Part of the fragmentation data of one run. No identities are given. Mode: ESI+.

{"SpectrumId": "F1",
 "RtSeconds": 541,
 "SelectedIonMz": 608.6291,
 "msms": [[111.1197,1.34],[268.2987,27.73],[286.3109,5.02],[340.3579,8.07],[590.6201,30.20],[591.5582,4.13],[608.6303,100.00]]}

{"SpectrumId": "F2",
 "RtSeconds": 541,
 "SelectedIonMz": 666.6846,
 "msms": [[59.0627,12.55],[195.0323,1.18],[264.2708,1.38],[280.3080,1.42],[313.2708,2.00],[369.3517,16.22],[590.6033,0.69],[607.5692,3.48],[608.4949,2.78],[608.6257,4.17],[631.5402,1.42],[631.5635,2.13],[631.5864,1.42],[648.6227,8.42],[648.6477,10.27],[649.2869,2.87],[649.4074,2.16],[649.5873,2.16],[649.6376,2.16],[666.6812,100.00]]}

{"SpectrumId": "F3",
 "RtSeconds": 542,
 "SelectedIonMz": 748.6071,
 "msms": [[165.0932,0.65],[184.0747,5.20],[217.0230,2.67],[385.2655,0.99],[411.0506,8.03],[432.3419,4.46],[432.3569,5.51],[432.3763,0.88],[450.3477,1.61],[607.5568,3.11],[640.5490,2.56],[688.6247,1.99],[730.4020,2.73],[731.6804,2.73],[740.8021,1.38],[748.6117,100.00]]}

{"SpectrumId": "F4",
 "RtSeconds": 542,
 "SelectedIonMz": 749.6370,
 "msms": [[59.0636,7.56],[264.2701,15.48],[282.2786,3.31],[632.6312,57.81],[650.6431,15.06],[650.6733,2.69],[709.3718,5.49],[749.6340,100.00]]}

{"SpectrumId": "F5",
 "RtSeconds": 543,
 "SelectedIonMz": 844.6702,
 "msms": [[116.9691,4.07],[184.0733,14.40],[195.0360,65.28],[632.6336,5.05],[786.5969,49.00],[844.6703,100.00]]}

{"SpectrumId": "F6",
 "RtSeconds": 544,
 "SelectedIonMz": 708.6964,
 "msms": [[59.0633,10.30],[264.2693,1.14],[407.3143,1.15],[409.3299,3.77],[411.3477,3.65],[435.3474,8.26],[437.3622,4.64],[463.3792,1.90],[521.4562,1.10],[549.4868,21.97],[551.3281,1.15],[575.4978,2.56],[603.5322,2.15],[632.6334,4.00],[650.6404,2.89],[663.4521,2.40],[673.6097,0.97],[691.5751,0.96],[708.6950,100.00]]}

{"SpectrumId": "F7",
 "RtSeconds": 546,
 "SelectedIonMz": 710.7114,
 "msms": [[59.0629,11.42],[264.2733,1.04],[278.2841,3.51],[279.2862,3.00],[297.2975,0.85],[439.3747,3.09],[550.4979,0.81],[551.5051,1.50],[629.6439,1.23],[634.6483,4.29],[646.6575,1.37],[647.6523,17.46],[652.6363,2.24],[652.6655,0.75],[665.6670,2.86],[669.2452,1.27],[675.4376,1.15],[675.6038,0.77],[694.3387,1.16],[710.7104,100.00]]}

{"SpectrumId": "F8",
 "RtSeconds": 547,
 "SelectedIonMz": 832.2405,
 "msms": [[184.0737,3.99],[221.0870,5.46],[267.0034,1.33],[281.0483,9.69],[299.0628,1.05],[326.9631,1.59],[341.0107,1.87],[355.0690,26.20],[400.9738,1.08],[415.0431,5.44],[429.0955,3.64],[503.0997,1.21],[503.1225,2.43],[574.4755,1.30],[577.1391,2.93],[649.5337,2.07],[773.4962,4.46],[815.2129,3.86],[815.2290,1.93],[832.2364,100.00]]}

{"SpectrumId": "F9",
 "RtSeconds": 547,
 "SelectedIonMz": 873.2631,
 "msms": [[59.0596,3.39],[59.0657,3.96],[184.0721,26.05],[185.0732,4.67],[195.0429,3.20],[815.6711,4.90],[873.2544,100.00]]}

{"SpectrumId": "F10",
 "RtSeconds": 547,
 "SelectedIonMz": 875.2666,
 "msms": [[59.0634,14.44],[59.0710,2.97],[184.0732,3.50],[195.0356,7.20],[217.0144,5.70],[575.4993,9.28],[577.5257,9.30],[615.4926,9.59],[875.2677,100.00]]}

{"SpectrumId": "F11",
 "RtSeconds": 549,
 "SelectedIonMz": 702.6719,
 "msms": [[59.0684,10.00],[195.0424,27.24],[369.3581,100.00],[684.6118,25.52],[685.5464,25.54],[685.5759,25.54],[686.6591,8.52],[702.6809,83.16]]}

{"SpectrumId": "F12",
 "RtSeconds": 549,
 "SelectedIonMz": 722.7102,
 "msms": [[59.0633,10.52],[264.2710,0.76],[369.3499,6.95],[425.3624,2.14],[449.3567,1.71],[451.3805,1.88],[463.3695,1.17],[465.3875,1.01],[494.4889,0.87],[521.4559,1.73],[575.4937,1.25],[589.5214,0.82],[607.5607,1.93],[646.6428,2.57],[651.4678,1.06],[671.5671,1.55],[687.5340,1.02],[704.6848,3.26],[705.4995,3.95],[705.5362,0.76],[705.6761,1.10],[722.7097,100.00]]}

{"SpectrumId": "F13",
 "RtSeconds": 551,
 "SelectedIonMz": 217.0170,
 "msms": [[55.0609,1.75],[83.0503,2.75],[98.9776,6.59],[111.0466,8.28],[113.0597,1.54],[115.9645,1.70],[127.0766,0.59],[130.9121,2.40],[133.9739,3.28],[144.9800,0.95],[155.0718,12.77],[157.0208,2.47],[157.9751,1.65],[158.0150,2.31],[173.0820,11.20],[174.9666,1.56],[175.9852,9.05],[199.0908,0.74],[199.1037,1.11],[217.0197,100.00]]}

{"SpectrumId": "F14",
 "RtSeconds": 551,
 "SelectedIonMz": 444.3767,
 "msms": [[59.0633,49.27],[89.0617,3.55],[156.9665,9.43],[185.1181,10.24],[250.1728,8.93],[315.1823,13.35],[347.3131,3.51],[399.2496,15.04],[427.3007,25.27],[427.3154,35.84],[444.3831,100.00]]}

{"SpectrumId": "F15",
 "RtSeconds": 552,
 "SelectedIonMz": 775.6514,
 "msms": [[59.0637,7.38],[166.0684,1.02],[184.0688,8.39],[195.0294,1.10],[445.2216,5.01],[600.4866,3.88],[715.4390,2.12],[715.4515,2.12],[715.4727,11.64],[733.4723,4.28],[757.5637,4.35],[775.6486,100.00]]}

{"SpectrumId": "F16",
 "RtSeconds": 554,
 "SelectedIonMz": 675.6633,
 "msms": [[360.3521,80.27],[640.6276,100.00],[675.6633,25.68]]}

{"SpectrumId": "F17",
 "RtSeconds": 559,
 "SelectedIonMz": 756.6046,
 "msms": [[184.0723,2.27],[337.2427,14.86],[355.2538,4.11],[397.3004,1.30],[696.5825,28.69],[754.1833,1.35],[756.6025,100.00]]}

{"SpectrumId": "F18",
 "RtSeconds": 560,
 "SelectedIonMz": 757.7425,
 "msms": [[83.0879,1.83],[100.1130,28.30],[184.0728,2.84],[337.2416,6.20],[338.2451,5.19],[355.2561,1.31],[356.2594,1.56],[417.3037,2.00],[696.5657,1.38],[697.5836,24.79],[715.6052,2.24],[757.7426,100.00]]}

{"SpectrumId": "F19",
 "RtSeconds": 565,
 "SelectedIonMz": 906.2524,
 "msms": [[207.0352,0.68],[221.0837,2.63],[267.0032,0.90],[281.0509,3.05],[295.1041,1.14],[341.0172,4.19],[355.0695,11.35],[400.9879,0.78],[415.0375,1.29],[429.0874,16.81],[503.1094,2.08],[651.1456,0.80],[889.2216,1.22],[906.2540,100.00]]}

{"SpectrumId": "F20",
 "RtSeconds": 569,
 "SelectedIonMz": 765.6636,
 "msms": [[59.0641,22.24],[184.0734,6.54],[220.2140,7.15],[313.2920,4.27],[466.3857,31.23],[490.4073,10.68],[491.4026,21.38],[495.4286,5.37],[578.5087,40.58],[580.5394,100.00],[606.5204,5.94],[624.5121,12.05],[680.6171,44.01],[747.7573,19.78],[748.6471,13.19]]}

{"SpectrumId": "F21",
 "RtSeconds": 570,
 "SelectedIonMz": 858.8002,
 "msms": [[547.4702,100.00],[549.4858,85.51],[571.4653,4.29],[573.4855,8.26],[575.5007,39.77],[585.4500,4.06],[599.4998,9.80],[601.5137,4.71],[841.6857,33.12]]}

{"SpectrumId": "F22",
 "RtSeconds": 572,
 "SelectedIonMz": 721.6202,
 "msms": [[59.0629,10.39],[195.0374,2.21],[495.4557,1.41],[580.5306,12.59],[719.2142,2.55],[721.6197,100.00]]}

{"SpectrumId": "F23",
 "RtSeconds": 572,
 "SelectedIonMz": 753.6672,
 "msms": [[59.0639,13.75],[59.0760,2.78],[430.3714,2.61],[494.4237,3.15],[507.4381,2.13],[508.4486,2.84],[522.4323,0.72],[559.5236,0.75],[634.6208,0.79],[753.6660,100.00]]}

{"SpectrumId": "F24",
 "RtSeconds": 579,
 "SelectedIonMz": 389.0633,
 "msms": [[116.9686,27.88],[195.0364,100.00],[371.0557,20.54],[389.0641,6.01]]}

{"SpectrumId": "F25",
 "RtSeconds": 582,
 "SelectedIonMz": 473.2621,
 "msms": [[59.0630,20.28],[116.9703,7.30],[152.9940,2.83],[195.0348,48.10],[237.0852,41.75],[279.0956,17.83],[456.2385,4.89],[473.2639,100.00]]}

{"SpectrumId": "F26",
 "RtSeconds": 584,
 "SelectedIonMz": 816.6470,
 "msms": [[261.2210,6.25],[517.4245,25.38],[519.4408,100.00],[521.4565,75.90],[543.4399,20.85],[545.4564,47.76],[547.4728,17.51],[571.4711,35.26],[573.4875,37.03],[575.5009,5.51],[599.5037,62.14],[601.5159,13.35],[781.6680,6.83],[799.6788,44.36]]}

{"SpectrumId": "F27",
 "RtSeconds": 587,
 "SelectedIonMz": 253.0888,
 "msms": [[59.0638,39.40],[116.9690,67.63],[134.9798,5.98],[195.0370,100.00],[253.0915,9.14]]}

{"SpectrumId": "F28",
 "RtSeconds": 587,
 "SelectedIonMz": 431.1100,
 "msms": [[116.9690,17.68],[195.0368,71.83],[237.0828,100.00],[431.1094,13.23]]}

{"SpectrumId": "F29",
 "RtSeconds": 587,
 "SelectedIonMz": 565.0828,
 "msms": [[195.0369,18.15],[310.9978,5.43],[329.0077,12.88],[371.0535,100.00],[565.0864,8.60]]}

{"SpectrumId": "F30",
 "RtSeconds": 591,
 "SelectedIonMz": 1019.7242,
 "msms": [[116.9679,6.67],[195.0357,100.00],[698.5241,4.76],[947.7311,4.99],[1019.7252,90.82]]}

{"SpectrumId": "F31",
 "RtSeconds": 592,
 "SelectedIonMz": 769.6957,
 "msms": [[467.4030,2.83],[468.4156,3.33],[469.4192,5.66],[470.4194,4.11],[493.4171,4.93],[494.4265,10.06],[495.4308,22.58],[496.4326,14.86],[497.4406,2.85],[498.4480,6.57],[522.4490,4.37],[523.4600,6.17],[523.4807,6.64],[524.4618,12.63],[526.4859,4.73],[550.4877,4.97],[551.4964,12.72],[552.4957,10.58],[578.5275,3.30],[579.5176,5.12],[580.5264,10.25],[769.7010,100.00]]}

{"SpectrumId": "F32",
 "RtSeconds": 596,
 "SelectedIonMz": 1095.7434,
 "msms": [[116.9685,4.79],[195.0363,100.00],[900.7098,6.11],[901.7149,34.55],[1095.7565,96.09]]}

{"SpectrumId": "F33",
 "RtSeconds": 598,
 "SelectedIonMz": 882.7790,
 "msms": [[197.0812,13.61],[198.0853,5.01],[261.2207,5.39],[561.4908,5.90],[577.5266,5.92],[583.4708,13.41],[585.4860,100.00],[587.5009,90.00],[597.4861,77.54],[599.5011,26.29],[601.5162,20.47],[611.4927,4.57],[847.7072,10.66],[865.7191,90.94]]}

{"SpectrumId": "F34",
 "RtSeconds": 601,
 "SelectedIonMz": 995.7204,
 "msms": [[116.9664,4.88],[195.0356,100.00],[647.5058,4.47],[648.5048,7.98],[649.5184,28.21],[650.5179,54.25],[674.5214,5.55],[696.5065,5.79],[978.7554,11.13],[992.5969,4.34]]}

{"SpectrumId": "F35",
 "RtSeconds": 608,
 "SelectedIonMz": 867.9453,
 "msms": [[521.4521,7.38],[549.4773,11.37],[549.5054,7.35],[550.4963,31.55],[551.5048,23.03],[552.4994,23.99],[552.5178,11.88],[553.5162,38.51],[554.5060,24.51],[559.4638,10.76],[564.8147,8.41],[575.4814,6.79],[575.5152,7.76],[577.5076,27.45],[578.5180,41.58],[579.5247,100.00],[580.5327,96.18],[594.5131,7.89],[608.5627,11.22],[611.8843,18.50],[809.5980,9.20],[850.7510,31.55]]}

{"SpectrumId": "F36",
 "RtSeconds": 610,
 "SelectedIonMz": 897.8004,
 "msms": [[269.2275,5.15],[287.2377,8.02],[313.2745,5.19],[337.2742,6.42],[339.2897,5.04],[550.4904,5.87],[574.4893,5.89],[575.5036,63.94],[576.5068,100.00],[597.4879,19.48],[598.4911,40.14],[599.5035,29.34],[600.5068,58.23],[601.5185,22.03],[602.5220,44.86],[604.5364,8.62],[623.5046,13.93],[624.5078,34.29],[625.5191,5.97],[626.5234,13.35],[862.7339,8.22],[880.7452,72.16]]}

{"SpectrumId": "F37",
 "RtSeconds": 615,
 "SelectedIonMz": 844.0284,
 "msms": [[184.0705,8.47],[509.4525,50.34],[509.4931,14.09],[523.4730,100.00],[535.4664,65.00],[537.4796,38.60],[537.5075,14.47],[544.4592,4.86],[544.5291,26.72],[544.5522,9.71],[546.5483,4.87],[546.5622,14.60],[548.5801,4.87],[549.4847,48.43],[551.5243,19.55],[563.5068,83.97],[571.4789,29.85],[573.4753,39.88],[577.5081,74.31],[578.5232,5.01]]}

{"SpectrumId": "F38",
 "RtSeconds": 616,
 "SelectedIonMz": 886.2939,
 "msms": [[563.4996,7.37],[564.5070,15.54],[565.5043,4.54],[573.4833,14.17],[575.4994,19.07],[577.5148,12.54],[581.8326,64.45],[582.8367,6.52],[586.4860,3.94],[587.5928,4.84],[589.5200,4.90],[590.5224,7.73],[599.4990,19.68],[600.5088,4.15],[601.5153,13.56],[613.8903,28.61],[855.7388,7.95],[867.8309,22.90],[868.7448,7.43],[868.8375,8.61],[869.7501,4.33],[886.2908,100.00]]}

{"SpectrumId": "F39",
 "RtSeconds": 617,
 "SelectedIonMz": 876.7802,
 "msms": [[59.0633,0.67],[574.4908,1.22],[575.4954,4.04],[576.4998,8.04],[577.5073,13.31],[578.5117,14.28],[579.5175,11.27],[580.5297,3.88],[581.5311,2.28],[600.5052,2.37],[601.5083,7.34],[602.5110,12.44],[603.5184,8.37],[604.5312,2.01],[605.5332,1.47],[841.7347,1.17],[859.7519,11.77],[876.7818,100.00]]}

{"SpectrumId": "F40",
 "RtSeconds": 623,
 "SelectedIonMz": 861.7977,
 "msms": [[561.4855,38.27],[562.4889,74.08],[563.5023,51.32],[564.5066,100.00],[565.5181,9.85],[566.5224,19.00],[573.4886,9.34],[574.4900,20.58],[575.4999,28.22],[576.5051,53.52],[578.5193,9.65],[587.5005,30.97],[588.5057,67.05],[589.5182,9.49],[590.5236,20.02],[601.5183,23.14],[602.5203,55.47],[603.5329,7.78],[604.5369,19.81],[826.7303,6.93],[843.8356,22.56],[844.7397,23.63]]}

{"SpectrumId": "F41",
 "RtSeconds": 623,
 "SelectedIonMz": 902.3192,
 "msms": [[288.2387,2.95],[577.5137,4.40],[578.5181,13.70],[579.5204,23.57],[580.5269,26.60],[581.5336,3.53],[596.8576,5.69],[597.8604,51.16],[598.8679,7.40],[600.5120,7.80],[601.5097,15.36],[602.5133,11.77],[603.5219,8.43],[604.5247,5.51],[613.8919,29.72],[626.5172,6.28],[627.5167,8.74],[628.5295,6.42],[884.7703,10.83],[885.7485,4.65],[885.7789,5.57],[902.3148,100.00]]}

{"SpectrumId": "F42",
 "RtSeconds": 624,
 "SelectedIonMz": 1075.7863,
 "msms": [[195.0367,100.00],[848.7748,7.64],[880.7422,10.10],[881.7451,28.88],[1075.7849,97.31]]}

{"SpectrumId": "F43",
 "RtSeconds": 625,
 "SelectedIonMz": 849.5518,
 "msms": [[549.4881,51.66],[550.4915,65.67],[551.5034,49.19],[552.5062,64.21],[575.5025,83.15],[576.5059,100.00],[577.5189,33.15],[578.5216,51.95],[603.5363,8.62],[604.5396,20.72],[832.7492,7.40],[847.0402,4.59]]}

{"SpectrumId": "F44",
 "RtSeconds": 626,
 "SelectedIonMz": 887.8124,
 "msms": [[264.2683,8.02],[563.5038,8.53],[564.5075,10.88],[565.5210,7.47],[566.5190,13.84],[578.5184,9.43],[587.5005,29.36],[588.5043,54.64],[589.5175,43.41],[590.5195,100.00],[591.5342,22.83],[592.5363,49.70],[599.5027,36.15],[600.5034,63.62],[601.5151,16.67],[602.5211,38.14],[613.5209,9.28],[613.6118,7.14],[614.5242,20.32],[852.7511,9.21],[869.8492,98.11],[870.7581,55.93]]}

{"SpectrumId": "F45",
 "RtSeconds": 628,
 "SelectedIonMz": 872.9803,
 "msms": [[287.2386,6.11],[313.2739,9.82],[549.4863,4.31],[551.5023,80.82],[573.4880,32.21],[575.5045,76.35],[577.5192,43.23],[599.5023,100.00],[601.5167,13.93],[603.5345,4.49],[605.5496,4.38],[837.7328,4.56],[855.7405,35.75]]}

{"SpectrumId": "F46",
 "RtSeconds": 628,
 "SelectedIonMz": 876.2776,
 "msms": [[575.5036,46.34],[576.5067,92.14],[577.5160,56.20],[578.5216,83.11],[579.5260,15.04],[601.5193,42.36],[602.5222,100.00],[603.5275,22.77],[604.5375,8.09],[858.7620,11.76],[859.7611,4.47]]}

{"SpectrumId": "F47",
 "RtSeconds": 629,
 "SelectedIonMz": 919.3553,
 "msms": [[612.8874,7.00],[613.8911,73.05],[614.8943,100.00],[615.9001,10.13],[919.3524,87.45]]}

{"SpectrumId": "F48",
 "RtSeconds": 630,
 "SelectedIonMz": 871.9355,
 "msms": [[250.2547,17.99],[252.2706,14.06],[257.2238,8.11],[369.3486,69.05],[551.5024,5.94],[572.4871,13.62],[572.5739,68.08],[573.4753,18.16],[574.4883,33.32],[574.5972,100.00],[575.5048,12.13],[576.5115,21.25],[576.6064,6.07],[589.5084,27.63],[597.4869,9.27],[598.4785,29.81],[600.5005,18.59],[601.5472,30.99],[813.6137,14.42],[854.7465,20.33],[854.8610,18.48],[868.9713,48.42]]}

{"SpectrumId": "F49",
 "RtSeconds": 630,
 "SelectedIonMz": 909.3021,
 "msms": [[603.8192,1.26],[603.8354,2.13],[604.8342,13.56],[605.8398,18.62],[606.8504,17.33],[607.8523,11.58],[608.8640,15.36],[609.8661,13.83],[610.8727,8.36],[611.8782,3.45],[612.8974,4.22],[613.8921,1.12],[906.4036,2.71],[909.2937,100.00]]}

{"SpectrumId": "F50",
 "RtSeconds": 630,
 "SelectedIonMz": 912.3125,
 "msms": [[264.2700,1.19],[591.5343,7.92],[606.8513,1.91],[607.8508,22.85],[608.8590,27.42],[609.8652,23.22],[610.8709,17.50],[611.8780,12.54],[612.8823,7.58],[613.5150,1.49],[613.8842,3.40],[614.6212,1.61],[625.5178,2.23],[894.8630,6.55],[895.7703,2.57],[912.3132,100.00]]}

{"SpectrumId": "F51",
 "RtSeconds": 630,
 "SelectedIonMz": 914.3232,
 "msms": [[608.8630,3.50],[609.8675,37.65],[610.8739,42.09],[611.8790,30.69],[612.8859,16.64],[613.8917,7.43],[895.8723,2.50],[914.3270,100.00]]}

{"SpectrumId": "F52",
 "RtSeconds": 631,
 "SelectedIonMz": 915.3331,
 "msms": [[609.8642,5.36],[610.8737,51.51],[611.8806,54.44],[612.8859,33.03],[613.8915,12.01],[915.3344,100.00]]}

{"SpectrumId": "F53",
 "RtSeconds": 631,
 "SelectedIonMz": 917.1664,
 "msms": [[611.8812,12.27],[612.8857,100.00],[613.8929,66.20],[614.8958,6.91]]}

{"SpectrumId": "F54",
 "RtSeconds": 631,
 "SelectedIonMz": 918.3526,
 "msms": [[612.8865,21.26],[613.8908,100.00],[614.8982,20.29],[918.3494,77.98]]}

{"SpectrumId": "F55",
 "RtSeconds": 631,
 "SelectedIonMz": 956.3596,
 "msms": [[59.0640,5.83],[100.1135,3.41],[578.5126,0.90],[601.5223,0.99],[603.5372,1.29],[612.8860,5.06],[613.8886,15.09],[614.8973,5.05],[762.5821,1.04],[920.8730,1.09],[938.8799,0.69],[939.7783,1.15],[939.8112,1.08],[939.8605,0.64],[956.3587,100.00]]}

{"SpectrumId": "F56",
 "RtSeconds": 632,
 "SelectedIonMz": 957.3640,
 "msms": [[59.0629,5.86],[100.1141,2.06],[603.5340,0.59],[894.8427,0.51],[957.3642,100.00]]}

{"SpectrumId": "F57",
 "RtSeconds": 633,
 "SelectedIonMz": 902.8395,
 "msms": [[577.5131,9.58],[578.5206,19.26],[579.5244,17.08],[599.5040,5.22],[600.5060,17.40],[601.5148,41.34],[602.5220,80.60],[603.5267,100.00],[604.5375,52.56],[605.5417,63.49],[606.5503,9.73],[607.5565,11.67],[628.5361,17.01],[629.5400,22.66],[867.7650,7.73],[885.7808,44.51]]}

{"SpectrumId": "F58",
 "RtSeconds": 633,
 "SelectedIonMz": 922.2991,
 "msms": [[577.5053,1.66],[577.5310,0.77],[606.5497,0.75],[612.8950,0.86],[614.8964,2.56],[615.8995,2.88],[615.9188,0.64],[616.8985,5.52],[617.8996,3.93],[623.5062,0.60],[625.5142,0.56],[633.8622,0.88],[634.8676,0.65],[903.8926,0.64],[905.7625,4.87],[922.3022,100.00]]}

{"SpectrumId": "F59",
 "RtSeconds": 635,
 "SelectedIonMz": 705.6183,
 "msms": [[59.0638,10.01],[135.1195,6.49],[147.1150,5.64],[161.1312,7.68],[175.1507,4.93],[185.0776,7.59],[203.1812,5.30],[215.1794,12.28],[259.2411,4.50],[369.3541,100.00]]}

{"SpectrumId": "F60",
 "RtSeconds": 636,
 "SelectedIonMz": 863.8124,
 "msms": [[265.2552,4.77],[549.4885,6.79],[551.5007,21.07],[561.4859,4.55],[562.4952,7.62],[563.5026,51.39],[564.5074,100.00],[565.5202,24.97],[566.5214,51.57],[575.5052,20.30],[576.5063,48.13],[577.5170,48.43],[578.5215,54.59],[589.5193,38.41],[590.5220,92.53],[591.5370,6.86],[592.5377,17.25],[603.5364,12.94],[604.5373,30.94],[605.5534,5.91],[606.5606,5.65],[846.7625,5.21]]}

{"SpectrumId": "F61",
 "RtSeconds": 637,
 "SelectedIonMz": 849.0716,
 "msms": [[549.4896,38.68],[551.5049,37.44],[575.4998,100.00],[576.5118,4.20],[577.5159,28.04],[603.5319,8.50]]}

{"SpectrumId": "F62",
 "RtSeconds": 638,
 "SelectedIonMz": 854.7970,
 "msms": [[551.4976,1.81],[552.5042,6.27],[553.5092,12.59],[554.5114,17.43],[555.5153,8.81],[577.5184,1.42],[578.5213,8.14],[579.5245,21.50],[580.5268,31.67],[581.5301,19.90],[854.7967,100.00]]}

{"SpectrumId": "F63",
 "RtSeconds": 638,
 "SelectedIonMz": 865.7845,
 "msms": [[59.0631,5.49],[565.5168,48.19],[566.5189,99.83],[577.5176,38.61],[578.5214,78.97],[591.5347,44.53],[592.5373,100.00],[606.5547,4.85],[848.7783,4.17],[855.7387,7.80]]}

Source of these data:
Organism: Homo sapiens
This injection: clinical group: stopped therapy within 6 months due to arthralgia; method: positive mode; time: baseline; treatment: before aromatase inhibitor therapy; material: serum
Project: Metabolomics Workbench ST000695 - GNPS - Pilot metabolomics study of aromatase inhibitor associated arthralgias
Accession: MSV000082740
